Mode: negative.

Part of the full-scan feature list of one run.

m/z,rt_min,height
102.947,4.25,2.1e1
406.091,4.25,4.7e0
647.068,4.26,3.8e1
405.153,4.26,2.8e1
385.112,4.26,2.8e1
467.022,4.27,3.9e1
971.147,4.27,1.0e1
149.026,4.27,9.4e0
969.174,4.28,4.2e1
646.064,4.28,3.8e1
383.101,4.28,1.6e1
651.274,4.28,8.0e0
794.103,4.28,4.1e0
460.142,4.29,7.1e0
825.234,4.30,2.4e1
1359.323,4.31,2.5e1
137.010,4.33,4.4e1
829.246,4.35,4.1e0
740.220,4.36,2.6e1
146.936,4.36,1.3e1
206.972,4.36,1.2e1
441.282,4.37,3.4e1
852.155,4.37,2.4e1
592.172,4.37,2.0e1
811.300,4.37,2.0e1
812.316,4.37,1.4e1
853.144,4.38,2.7e1
100.933,4.38,8.1e0
478.077,4.38,7.6e0
262.872,4.38,7.1e0
717.264,4.39,6.1e0
361.164,4.40,3.2e1
475.175,4.41,2.7e1
611.191,4.41,2.6e1
102.948,4.41,2.0e1
699.210,4.41,8.1e0
145.927,4.41,7.1e0
306.088,4.41,8.1e0
473.174,4.42,1.5e1
223.063,4.44,2.2e1
522.212,4.44,1.7e1
777.246,4.45,3.2e1
359.149,4.45,3.1e1
925.215,4.45,4.1e0
825.246,4.46,1.3e1
173.873,4.46,1.0e1
101.942,4.47,5.2e0
723.245,4.48,9.1e0
152.900,4.51,2.6e1
100.936,4.51,7.1e0
600.960,4.51,6.1e0
332.016,4.52,3.9e1
519.040,4.52,3.8e1
383.052,4.52,2.6e1
358.036,4.52,1.9e1
115.921,4.52,1.7e1
957.138,4.52,4.3e1
571.980,4.52,4.2e1
385.151,4.52,3.2e1
544.070,4.52,2.8e1
224.005,4.52,2.6e1
928.108,4.52,2.0e1
534.966,4.52,1.6e1
210.907,4.52,9.1e0
259.010,4.53,2.6e1
465.069,4.53,2.5e1
969.254,4.53,1.1e1
226.879,4.54,2.1e1
466.068,4.54,2.1e1
514.201,4.54,1.6e1
501.150,4.56,3.1e1
297.122,4.56,1.6e1
473.165,4.57,2.4e1
205.123,4.57,1.4e1
419.127,4.60,2.2e1
591.173,4.60,1.4e1
919.202,4.60,8.1e0
604.104,4.61,4.4e1
631.073,4.61,3.4e1
693.103,4.61,2.8e1
641.163,4.61,2.7e1
604.603,4.61,1.4e1
670.053,4.61,1.0e1
1208.231,4.62,4.2e1
695.096,4.62,3.4e1
793.002,4.62,3.1e1
666.049,4.62,3.0e1
681.088,4.62,2.6e1
685.066,4.62,1.6e1
725.081,4.62,1.6e1
579.387,4.62,1.4e1
581.362,4.62,7.1e0
702.012,4.63,1.3e1
751.174,4.63,6.9e0
1206.573,4.63,5.1e0
781.287,4.64,3.1e1
649.256,4.64,2.5e1
611.156,4.64,2.0e1
593.154,4.64,2.0e1
164.068,4.64,1.2e1
114.927,4.65,5.1e0
836.149,4.66,4.1e0
115.925,4.67,1.1e1
358.040,4.67,1.0e1
571.235,4.67,6.1e0
474.158,4.68,1.8e1
755.197,4.68,5.1e0
419.133,4.69,3.0e1
676.091,4.70,1.0e1
621.134,4.71,2.5e1
399.167,4.71,1.6e1
146.939,4.71,1.5e1
480.058,4.71,8.1e0
510.192,4.72,2.0e1
447.049,4.72,1.3e1
749.214,4.72,6.1e0
112.982,4.72,5.7e0
161.047,4.74,2.5e1
100.933,4.74,9.1e0
513.965,4.74,6.5e0
536.166,4.74,5.1e0
555.226,4.75,1.5e1
134.988,4.75,1.2e1
977.296,4.75,1.1e1
448.084,4.75,9.1e0
397.154,4.76,2.4e1
977.279,4.76,1.6e1
146.937,4.76,1.4e1
147.900,4.76,5.1e0
117.931,4.77,1.3e1
820.288,4.77,1.1e1
943.328,4.77,3.0e0
162.987,4.78,1.0e1
102.948,4.79,2.6e1
587.078,4.79,2.1e1
700.097,4.79,4.1e0
371.118,4.79,4.4e1
632.083,4.79,3.6e1
595.197,4.79,2.0e1
358.026,4.79,1.0e1
101.942,4.79,7.1e0
465.153,4.79,4.1e0
559.048,4.80,2.2e1
145.929,4.80,9.1e0
225.113,4.81,2.5e1
605.053,4.81,2.5e1
195.063,4.81,2.5e1
527.120,4.81,9.1e0
558.034,4.81,7.1e0
762.279,4.83,6.1e0
720.257,4.83,4.1e0
665.162,4.84,2.4e1
1376.371,4.84,1.4e1
446.043,4.85,1.3e1
808.251,4.85,6.8e0
134.871,4.85,4.1e0
965.333,4.86,1.7e1
206.976,4.86,1.1e1
161.046,4.86,1.1e1
456.996,4.88,2.9e1
832.008,4.89,2.4e1
832.987,4.89,1.9e1
1127.064,4.90,3.5e1
739.064,4.90,3.3e1
804.053,4.90,3.0e1
802.108,4.90,2.6e1
823.313,4.90,1.6e1
117.928,4.90,9.1e0
272.087,4.90,7.3e0
1019.231,4.90,3.8e1
1806.214,4.90,3.8e1
1467.150,4.90,3.8e1
1808.211,4.90,2.8e1
1468.131,4.90,2.3e1
807.028,4.90,2.1e1
107.050,4.90,5.6e0
747.052,4.91,4.5e1
238.047,4.91,4.2e1
699.121,4.91,3.9e1
712.143,4.91,3.8e1
433.115,4.91,2.7e1
1095.130,4.91,2.5e1
697.138,4.91,1.6e1
749.067,4.92,4.3e1
766.032,4.92,2.6e1
135.046,4.92,2.3e1
595.127,4.92,2.0e1
777.064,4.92,2.0e1
151.037,4.92,2.0e1
835.002,4.92,1.7e1
1408.203,4.92,1.7e1
781.043,4.92,1.7e1
115.921,4.92,1.6e1
651.195,4.92,1.1e1
1463.107,4.92,9.1e0
718.057,4.93,4.2e1
1128.053,4.93,2.6e1
709.133,4.93,1.7e1
115.918,4.94,2.2e1
760.028,4.94,1.6e1
524.987,4.95,1.9e1
307.167,4.96,1.3e1
102.951,4.96,1.2e1
477.041,4.96,1.1e1
617.063,4.96,2.6e1
163.042,4.98,3.5e1
342.112,4.98,3.4e1
207.027,4.98,2.8e1
738.078,4.98,2.8e1
135.019,4.98,1.4e1
1123.052,4.98,1.3e1
231.930,4.99,3.9e1
338.061,4.99,3.4e1
1130.064,4.99,1.6e1
766.018,5.00,2.9e1
147.044,5.00,2.8e1
785.987,5.00,2.5e1
437.985,5.00,1.9e1
615.212,5.00,1.8e1
116.006,5.00,1.7e1
742.067,5.00,1.4e1
329.112,5.00,9.1e0
760.056,5.00,7.7e0
813.317,5.01,3.0e1
617.258,5.01,8.1e0
205.046,5.01,1.0e1
686.095,5.01,8.1e0
1179.292,5.02,2.6e1
615.199,5.02,1.4e1
137.007,5.03,3.2e1
103.918,5.03,1.5e1
846.263,5.05,8.1e0
856.297,5.05,7.1e0
711.142,5.06,1.6e1
151.042,5.06,8.1e0
753.212,5.07,2.8e1
146.939,5.07,1.5e1
162.986,5.07,1.1e1
161.043,5.07,5.1e0
520.184,5.07,2.6e1
764.271,5.09,9.1e0
183.016,5.10,1.5e1
607.116,5.10,9.1e0
119.049,5.11,1.5e1
117.932,5.11,1.2e1
537.320,5.11,1.2e1
571.281,5.11,7.1e0
102.947,5.12,1.9e1
416.101,5.12,4.5e1
137.010,5.12,4.5e1
611.110,5.12,3.3e1
532.087,5.12,2.0e1
728.051,5.12,1.1e1
163.038,5.12,1.1e1
153.092,5.12,8.1e0
731.054,5.13,3.7e1
427.201,5.13,3.6e1
415.197,5.13,2.9e1
699.100,5.13,1.1e1
515.099,5.13,6.0e0
815.205,5.14,7.1e0
401.128,5.15,1.2e1
690.247,5.15,4.1e0
730.037,5.16,3.3e1
145.931,5.16,9.1e0
102.951,5.18,2.2e1
342.110,5.18,5.1e0
371.114,5.18,2.3e1
680.131,5.18,7.3e0
174.886,5.18,7.1e0
1007.283,5.18,4.1e0
434.054,5.19,2.2e1
633.103,5.19,9.1e0
134.989,5.19,7.1e0
588.229,5.20,6.1e0
505.152,5.20,4.3e0
349.187,5.22,6.1e0
792.271,5.23,7.1e0
517.134,5.23,1.3e1
183.016,5.24,1.4e1
100.928,5.24,7.0e0
708.108,5.24,5.1e0
577.156,5.26,4.2e1
115.921,5.26,1.4e1
536.309,5.27,5.1e0
112.988,5.28,7.1e0
146.888,5.28,5.6e0
481.095,5.29,1.9e1
145.929,5.29,6.1e0
576.997,5.29,2.5e1
385.154,5.29,2.5e1
313.117,5.29,1.5e1
753.221,5.30,2.2e1
745.293,5.30,2.1e1
563.008,5.30,1.2e1
134.986,5.30,9.3e0
752.241,5.31,7.4e0
137.007,5.32,4.1e1
100.934,5.33,1.2e1
875.266,5.34,1.6e1
112.985,5.34,6.5e0
208.041,5.34,4.1e0
183.013,5.34,1.4e1
558.218,5.35,2.2e1
761.249,5.36,2.2e1
838.313,5.36,1.6e1
103.921,5.36,1.3e1
731.053,5.36,1.1e1
190.934,5.37,8.1e0
114.942,5.37,7.1e0
174.873,5.37,7.1e0
115.924,5.38,1.5e1
162.985,5.38,1.1e1
956.331,5.38,3.0e0
117.933,5.39,1.0e1
799.200,5.40,2.4e1
101.945,5.40,7.1e0
757.241,5.40,4.1e1
179.109,5.40,2.8e1
262.863,5.40,9.1e0
732.091,5.42,2.4e1
455.123,5.42,1.2e1
693.095,5.43,4.0e1
613.154,5.43,2.7e1
349.095,5.43,2.4e1
799.213,5.43,2.1e1
1236.250,5.43,2.0e1
683.059,5.43,9.1e0
699.094,5.43,8.5e0
117.929,5.44,1.7e1
733.076,5.44,1.5e1
183.023,5.44,1.4e1
735.092,5.44,1.2e1
595.192,5.44,1.2e1
173.868,5.44,1.0e1
178.985,5.44,6.9e0
573.158,5.45,2.6e1
734.111,5.45,2.4e1
367.105,5.45,2.1e1
1237.271,5.45,1.5e1
761.992,5.45,1.3e1
696.099,5.45,1.0e1
836.068,5.45,6.1e0
101.939,5.46,5.1e0
697.091,5.47,6.1e0
717.124,5.48,1.3e1
164.052,5.48,7.1e0
563.180,5.49,4.1e0
102.949,5.50,2.9e1
760.227,5.50,1.4e1
218.873,5.51,8.1e0
183.013,5.51,1.7e1
678.142,5.52,2.3e1
536.319,5.52,1.1e1
164.902,5.52,4.1e0
544.171,5.52,4.1e0
698.068,5.53,7.1e0
519.319,5.53,7.1e0
759.231,5.54,2.1e1
795.295,5.54,7.1e0
757.221,5.55,4.4e1
757.237,5.56,4.3e1
921.217,5.56,3.0e0
173.870,5.57,1.2e1
137.009,5.58,4.3e1
100.936,5.58,9.1e0
823.261,5.58,6.1e0
206.973,5.59,1.9e1
118.994,5.59,1.0e1
178.978,5.59,7.8e0
775.259,5.59,6.1e0
769.365,5.59,5.1e0
190.877,5.60,6.1e0
173.875,5.61,1.0e1
102.949,5.62,2.8e1
619.319,5.62,8.1e0
112.984,5.62,7.3e0
101.938,5.63,7.1e0
523.350,5.64,1.9e1
441.071,5.64,8.1e0
745.270,5.65,1.6e1
190.932,5.65,8.1e0
183.015,5.67,1.5e1
181.124,5.67,2.1e1
146.943,5.67,1.7e1
746.252,5.67,9.1e0
489.196,5.67,6.1e0
533.296,5.67,5.1e0
133.009,5.69,8.1e0
127.862,5.69,3.0e0
223.106,5.70,1.5e1
588.162,5.70,1.2e1
521.317,5.71,1.8e1
146.935,5.71,1.4e1
561.341,5.71,7.7e0
492.106,5.72,4.0e1
115.916,5.72,1.5e1
602.255,5.72,1.4e1
494.096,5.72,1.1e1
577.136,5.72,1.7e1
